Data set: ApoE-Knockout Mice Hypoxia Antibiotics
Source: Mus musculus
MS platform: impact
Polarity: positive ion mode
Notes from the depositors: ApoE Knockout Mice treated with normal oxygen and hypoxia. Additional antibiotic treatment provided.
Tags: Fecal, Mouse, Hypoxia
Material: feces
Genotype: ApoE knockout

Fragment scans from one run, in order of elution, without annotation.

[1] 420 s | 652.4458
           m/z  интенсивность
       218.155           1000
       435.301            709
       436.303            249
       184.074            137
       219.159            107
       437.305             37

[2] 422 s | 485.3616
           m/z  интенсивность
       485.358           1000
       482.391            116
       208.132            109
       441.439             90
        99.040             81
       140.106             73
       268.293             73
       219.058             71
       232.176             71
       426.165             71
       468.390             71
       328.297             69
       218.091             66
       270.312             66
       472.331             66
       483.402             66
       326.288             62
       467.393             59

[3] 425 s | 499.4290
           m/z  интенсивность
       499.428           1000
       481.415            138
       222.149            105
       210.149             72
       452.424             64
       482.414             49
       165.151             45
       497.441             41
       196.137             36
       176.144             34
       108.080             33
       481.377             32
       497.414             32
       218.155             30
       150.126             27
       236.161             24
       164.145             24
       439.401             23

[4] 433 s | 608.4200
           m/z  интенсивность
       608.417           1000
       184.075            133
       606.457            125
       268.288            116
       240.269             99
       236.235             96
       125.000             92
       605.521             92
        93.069             87
        95.085             87
       179.109             87
       265.255             87
       499.347             84
       178.121             82
       225.082             80
       467.723             80
       369.286             77
       378.168             77

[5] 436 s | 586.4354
           m/z  интенсивность
       474.312           1000
       418.251            498
       530.370            387
       475.317            227
       419.253            218
       531.371            164
       306.123            102
       324.214             96
       265.270             93
       558.018             82
       114.059             80
       282.269             78
       549.547             78
       105.073             76
       342.223             73
       360.175             73
       583.268             73
       116.074             71

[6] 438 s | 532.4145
           m/z  интенсивность
       532.415           1000
       363.173            182
       307.110            113
       419.234             98
       256.137             92
       244.138             85
       210.131             59
       364.172             53
       486.416             47
       475.283             45
       198.127             44
       135.128             39
       244.098             39
       230.120             38
       257.135             37
       234.157             35
       251.048             34
       128.068             33

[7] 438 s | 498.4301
           m/z  интенсивность
       498.430           1000
       222.153            271
       196.135             87
       210.150             84
       164.144             67
       217.205             67
       210.117             64
       481.420             54
       211.154             48
       483.403             48
       236.168             45
       152.152             44
       452.424             43
       231.218             42
       202.110             40
       181.086             39
       197.133             38
       218.151             38

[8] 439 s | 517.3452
           m/z  интенсивность
       307.111           1000
       363.173            976
       251.044            473
       364.171            403
       308.115            184
       419.234            126
       251.015             94
       420.244             92
       130.088             84
       252.052             84
        93.071             78
       423.227             74
       133.048             66
       148.126             64
       171.138             62
       363.236             62
       333.188             60
       365.154             60

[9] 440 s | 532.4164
           m/z  интенсивность
       532.413           1000
       363.172            955
       307.111            497
       419.232            381
       251.049            186
       364.175            162
       420.239             95
       308.118             94
       256.139             90
       244.132             86
       325.122             81
       252.053             59
       476.286             58
       386.375             54
       257.139             48
       198.128             47
       486.397             45
       261.259             40

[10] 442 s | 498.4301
           m/z  интенсивность
       498.429           1000
       210.149            151
       222.149            117
       111.120             80
       188.036             71
       190.150             68
       202.119             66
        86.061             63
       337.290             59
       216.141             58
       145.105             56
       184.071             56
       188.107             54
       120.083             52
       211.158             52
       479.458             52
       164.144             47
       452.435             46

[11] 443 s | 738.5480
           m/z  интенсивность
       738.547           1000
       184.074            576
       233.176             91
       185.079             88
       735.515             70
       104.108             63
       234.155             63
       390.249             62
       736.833             62
        86.098             60
       113.096             60
       484.333             59
       524.354             59
       404.479             56
       133.103             54
       486.350             53
       303.146             51
       389.313             51

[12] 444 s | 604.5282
           m/z  интенсивность
       604.525           1000
       602.507            179
       427.257             78
       602.452             72
       295.094             69
       236.235             63
       324.331             57
       121.104             55
       273.222             52
       324.252             52
       351.225             52
       367.209             51
       423.296             51
       267.257             49
       522.946             49
       217.167             47
       232.039             47
       486.206             47

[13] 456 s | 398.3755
           m/z  интенсивность
       398.379           1000
       122.098            200
       396.367            177
       109.063             82
       131.090             79
       108.086             74
        97.063             70
       148.070             68
       110.095             67
       311.292             67
       194.197             65
       286.247             63
        93.069             61
       202.127             60
       149.134             58
       250.786             58
       136.116             56
       137.114             56

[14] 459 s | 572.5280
           m/z  интенсивность
       282.281           1000
       264.269            483
       300.292            424
       554.512            246
       536.511            241
       283.283            188
       265.255            178
       252.269            163
       500.443            151
       272.269            146
       264.241            139
       266.256            137
       301.289            137
       270.287            127
        93.071            110
       537.502            105
        98.111            100
       250.256             98

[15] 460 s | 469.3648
           m/z  интенсивность
       467.385           1000
       259.232            976
       368.355            952
        84.047            834
       420.360            834
       107.085            809
        77.039            786
       302.297            786
       170.110            762
       228.131            738
       176.115            714
       329.175            714
       466.366            619
       453.381            476

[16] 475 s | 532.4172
           m/z  интенсивность
       532.415           1000
       264.271            150
       236.243            138
       244.136             89
       485.336             70
       137.033             68
       228.101             64
       120.085             61
       210.132             59
       211.128             59
       252.268             59
       254.178             59
       256.133             57
       525.869             57
       184.887             51
       262.246             51
       529.356             42
